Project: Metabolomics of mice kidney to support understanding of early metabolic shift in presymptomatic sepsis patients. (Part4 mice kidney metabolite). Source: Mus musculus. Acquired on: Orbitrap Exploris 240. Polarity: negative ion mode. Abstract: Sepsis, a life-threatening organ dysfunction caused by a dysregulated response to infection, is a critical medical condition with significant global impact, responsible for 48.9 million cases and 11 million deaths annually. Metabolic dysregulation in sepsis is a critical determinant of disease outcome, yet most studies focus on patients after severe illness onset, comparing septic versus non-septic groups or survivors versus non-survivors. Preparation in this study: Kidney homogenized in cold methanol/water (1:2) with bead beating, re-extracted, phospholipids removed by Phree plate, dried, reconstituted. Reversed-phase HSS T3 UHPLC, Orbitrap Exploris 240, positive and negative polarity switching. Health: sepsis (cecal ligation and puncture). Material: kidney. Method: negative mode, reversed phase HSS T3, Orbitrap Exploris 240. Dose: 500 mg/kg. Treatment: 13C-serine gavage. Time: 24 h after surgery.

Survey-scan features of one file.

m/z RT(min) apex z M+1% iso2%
328.098 10.05 4.7e5 1 17 -
500.278 10.06 2.0e5 1 24 -
341.076 10.06 1.3e5 - - -
318.070 10.06 9.0e4 - - -
223.901 10.08 1.1e5 - - -
223.902 10.21 1.1e5 - - -
381.232 10.24 3.3e5 1 22 -
119.908 10.26 3.4e5 - - -
101.934 10.27 3.6e5 - - -
102.932 10.27 9.1e4 - - -
223.901 10.28 9.4e4 - - -
219.951 10.39 1.0e5 - - -
223.901 10.42 1.1e5 - - -
119.908 10.45 3.6e5 - - -
425.258 10.45 1.6e5 1 27 -
219.951 10.45 1.1e5 - - -
223.901 10.52 1.0e5 - - -
469.284 10.58 1.1e5 1 29 -
223.901 10.69 1.1e5 - - -
513.311 10.71 9.2e4 - - -
223.901 10.87 1.0e5 - - -
223.902 10.92 1.0e5 - - -
219.951 10.93 1.2e5 - - -
223.901 11.07 1.1e5 - - -
223.901 11.16 9.5e4 - - -
223.902 11.38 1.1e5 - - -
101.934 11.43 5.0e5 - - -
119.908 11.43 4.3e5 - - -
99.926 11.43 2.4e5 - - -
200.859 11.43 2.3e5 - - -
183.856 11.43 1.4e5 - - -
312.836 11.43 1.2e5 - - -
102.932 11.43 1.0e5 - - -
219.951 11.45 1.1e5 - - -
223.902 11.49 1.0e5 - - -
223.901 11.61 1.2e5 - - -
680.058 11.75 9.6e4 1 65 58
219.951 11.79 1.1e5 - - -
223.902 11.82 1.2e5 - - -
223.902 11.95 1.0e5 - - -
200.859 12.14 4.5e5 - - -
219.951 12.14 1.3e5 - - -
235.827 12.14 9.6e4 - - -
223.901 12.20 1.0e5 - - -
119.908 12.44 3.5e5 - - -
223.901 12.48 1.1e5 - - -
219.951 12.49 1.2e5 - - -
219.951 12.58 1.1e5 - - -
223.901 12.71 1.2e5 - - -
462.878 12.72 8.7e4 - - -
326.830 12.81 2.7e5 - - -
212.911 12.95 5.9e5 - - -
115.921 12.95 4.9e5 - - -
183.856 12.95 3.7e5 - - -
98.939 12.95 3.6e5 - - -
338.874 12.95 3.3e5 - - -
134.895 12.95 2.7e5 - - -
201.867 12.95 2.2e5 - - -
515.823 12.95 2.2e5 - - -
235.827 12.95 2.1e5 - - -
312.836 12.95 2.0e5 - - -
102.932 12.95 1.5e5 - - -
527.807 12.95 1.5e5 - - -
350.858 12.95 1.5e5 - - -
219.951 12.95 1.4e5 - - -
500.784 12.95 1.3e5 - - -
259.872 12.95 1.2e5 - - -
223.901 12.95 1.2e5 - - -
225.799 12.95 1.2e5 - - -
142.929 12.95 1.0e5 - - -
262.858 12.95 9.9e4 - - -
136.892 12.95 9.8e4 - - -
132.923 12.95 8.9e4 - - -
464.164 13.02 2.9e5 1 25 31
454.135 13.03 3.9e5 1 20 64
474.192 13.03 1.5e5 - - -
766.053 13.03 1.0e5 1 28 -
477.141 13.04 1.2e5 1 42 44
200.859 13.10 2.5e5 - - -
223.901 13.25 9.9e4 - - -
200.859 13.28 4.0e5 - - -
102.932 13.28 1.3e5 - - -
199.851 13.28 9.0e4 - - -
223.901 13.29 8.8e4 - - -
462.878 13.39 9.0e4 - - -
219.951 13.43 1.0e5 - - -
223.901 13.47 1.3e5 - - -
219.951 13.49 1.1e5 - - -
223.901 13.54 1.1e5 - - -
223.901 13.65 1.1e5 - - -
219.951 13.72 1.0e5 - - -
312.836 13.77 1.4e5 - - -
223.901 13.77 1.0e5 - - -
219.951 13.81 9.8e4 - - -
223.901 14.08 1.1e5 - - -
352.853 14.13 6.9e5 - - -
98.939 14.13 5.1e5 - - -
201.859 14.13 3.6e5 - - -
132.923 14.13 3.1e5 - - -
102.932 14.13 2.5e5 - - -
116.921 14.13 9.7e4 - - -
101.941 14.28 5.4e5 - - -
216.854 14.32 7.0e5 - - -
525.808 14.32 6.4e5 - - -
420.841 14.32 6.2e5 - - -
350.858 14.32 6.1e5 - - -
143.935 14.32 5.8e5 - - -
201.866 14.32 5.4e5 - - -
142.929 14.32 5.3e5 - - -
262.858 14.32 5.0e5 - - -
233.931 14.32 4.9e5 - - -
130.937 14.32 4.8e5 - - -
307.893 14.32 4.5e5 - - -
498.786 14.32 4.5e5 - - -
116.921 14.32 4.3e5 - - -
259.872 14.32 4.1e5 - - -
297.864 14.32 4.0e5 - - -
83.931 14.32 3.9e5 - - -
378.778 14.32 3.9e5 - - -
219.952 14.32 3.8e5 - - -
241.914 14.32 3.8e5 - - -
229.862 14.32 3.5e5 - - -
184.856 14.32 3.4e5 - - -
312.836 14.32 3.1e5 - - -
238.937 14.32 2.9e5 - - -
136.892 14.32 2.8e5 - - -
225.798 14.32 2.7e5 - - -
656.715 14.32 2.6e5 1 36 -
583.811 14.32 2.6e5 - - -
131.951 14.32 2.4e5 - - -
488.828 14.32 2.3e5 - - -
117.929 14.32 2.1e5 - - -
203.087 14.32 2.0e5 - - -
597.790 14.32 2.0e5 - - -
143.952 14.32 2.0e5 - - -
146.931 14.32 1.8e5 - - -
127.942 14.32 1.8e5 - - -
133.907 14.32 1.8e5 - - -
175.962 14.32 1.8e5 - - -
148.919 14.32 1.7e5 - - -
369.877 14.32 1.7e5 - - -
147.947 14.32 1.7e5 - - -
406.862 14.32 1.7e5 - - -
207.968 14.32 1.6e5 - - -
207.931 14.32 1.6e5 - - -
227.796 14.32 1.6e5 - - -
511.829 14.32 1.6e5 - - -
174.926 14.32 1.5e5 - - -
561.865 14.32 1.5e5 - - -
678.792 14.32 1.4e5 - - -
601.765 14.32 1.4e5 - - -
511.792 14.32 1.4e5 - - -
86.947 14.32 1.4e5 - - -
223.902 14.32 1.3e5 - - -
163.978 14.32 1.3e5 - - -
135.895 14.32 1.2e5 - - -
309.857 14.32 1.2e5 - - -
222.841 14.32 1.2e5 - - -
104.929 14.32 1.1e5 - - -
197.924 14.32 1.1e5 - - -
418.846 14.32 1.1e5 - - -
88.933 14.32 1.1e5 - - -
218.868 14.32 1.1e5 - - -
263.866 14.32 9.4e4 - - -
215.934 14.33 9.5e4 - - -
106.944 14.33 8.8e4 - - -
425.170 14.43 4.1e5 1 30 -
383.189 14.43 2.8e5 - - -
402.163 14.43 2.2e5 - - -
450.184 14.43 1.3e5 - - -
404.160 14.43 9.7e4 - - -
454.135 14.46 1.4e5 - - -
474.192 14.48 3.3e5 - - -
460.213 14.48 1.8e5 1 34 -
464.164 14.50 1.8e5 1 31 -
102.932 14.93 6.1e5 - - -
183.856 14.93 5.8e5 - - -
338.874 14.93 5.4e5 - - -
99.926 14.93 5.3e5 - - -
529.803 14.93 5.1e5 - - -
134.895 14.93 5.1e5 - - -
199.851 14.93 4.6e5 - - -
235.827 14.93 4.3e5 - - -
158.939 14.93 4.1e5 - - -
312.836 14.93 3.4e5 - - -
201.866 14.93 2.9e5 - - -
114.949 14.93 2.8e5 - - -
142.929 14.93 2.8e5 - - -
515.823 14.93 2.4e5 - - -
259.872 14.93 2.3e5 - - -
225.799 14.93 1.9e5 - - -
297.864 14.93 1.9e5 - - -
229.862 14.93 1.7e5 - - -
227.796 14.93 1.7e5 - - -
500.784 14.93 1.6e5 - - -
561.865 14.93 1.6e5 - - -
88.933 14.93 1.3e5 - - -
231.870 14.93 1.2e5 - - -
175.962 14.93 1.1e5 - - -
